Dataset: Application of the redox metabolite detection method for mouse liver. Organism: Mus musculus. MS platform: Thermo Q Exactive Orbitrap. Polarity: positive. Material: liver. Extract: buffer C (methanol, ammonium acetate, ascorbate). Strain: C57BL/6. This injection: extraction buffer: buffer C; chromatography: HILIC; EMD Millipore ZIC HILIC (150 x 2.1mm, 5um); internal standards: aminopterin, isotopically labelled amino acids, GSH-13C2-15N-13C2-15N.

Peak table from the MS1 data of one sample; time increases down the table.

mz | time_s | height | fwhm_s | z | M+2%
416.555 | 482 | 7.4e4 | 18 | - | -
134.027 | 482 | 7.1e4 | 14 | - | -
112.076 | 482 | 5.5e4 | 20 | - | -
447.050 | 482 | 4.7e4 | 9 | - | -
533.388 | 482 | 3.8e4 | 24 | - | -
252.159 | 482 | 3.5e4 | 21 | - | -
401.114 | 482 | 3.3e4 | 14 | - | -
88.022 | 482 | 2.7e4 | 15 | - | -
136.062 | 483 | 3.2e5 | 18 | - | -
213.064 | 483 | 1.0e5 | 12 | - | -
369.213 | 483 | 8.9e4 | 23 | - | -
456.113 | 483 | 5.9e4 | 15 | - | -
261.144 | 483 | 5.6e4 | 9 | - | -
472.340 | 483 | 5.5e4 | 84 | - | -
518.432 | 483 | 5.3e4 | 137 | - | -
580.322 | 483 | 4.3e4 | 21 | - | -
156.138 | 483 | 4.0e4 | 39 | - | -
208.191 | 483 | 3.7e4 | 32 | - | -
289.273 | 483 | 3.1e4 | 30 | - | -
212.164 | 483 | 2.8e4 | 17 | - | -
332.999 | 483 | 2.7e4 | 20 | - | -
197.090 | 485 | 3.2e5 | 14 | - | -
302.087 | 485 | 1.8e5 | 14 | - | -
359.204 | 485 | 7.3e4 | 15 | - | -
292.115 | 485 | 7.2e4 | 11 | - | -
380.112 | 485 | 5.2e4 | 12 | - | -
179.064 | 485 | 3.4e4 | 27 | - | -
181.008 | 486 | 1.6e5 | 21 | - | -
203.103 | 486 | 8.5e4 | 15 | - | -
269.111 | 486 | 7.5e4 | 17 | - | -
149.117 | 486 | 6.0e4 | 159 | - | -
156.102 | 486 | 4.2e4 | 23 | - | -
253.180 | 486 | 3.5e4 | 27 | - | -
346.160 | 486 | 3.4e4 | 9 | - | -
332.005 | 486 | 3.2e4 | 35 | - | -
183.162 | 488 | 1.7e5 | 32 | - | -
291.021 | 488 | 1.6e5 | 17 | - | -
275.124 | 488 | 9.3e4 | 14 | - | -
173.021 | 488 | 8.6e4 | 15 | - | -
185.159 | 488 | 5.8e4 | 26 | - | -
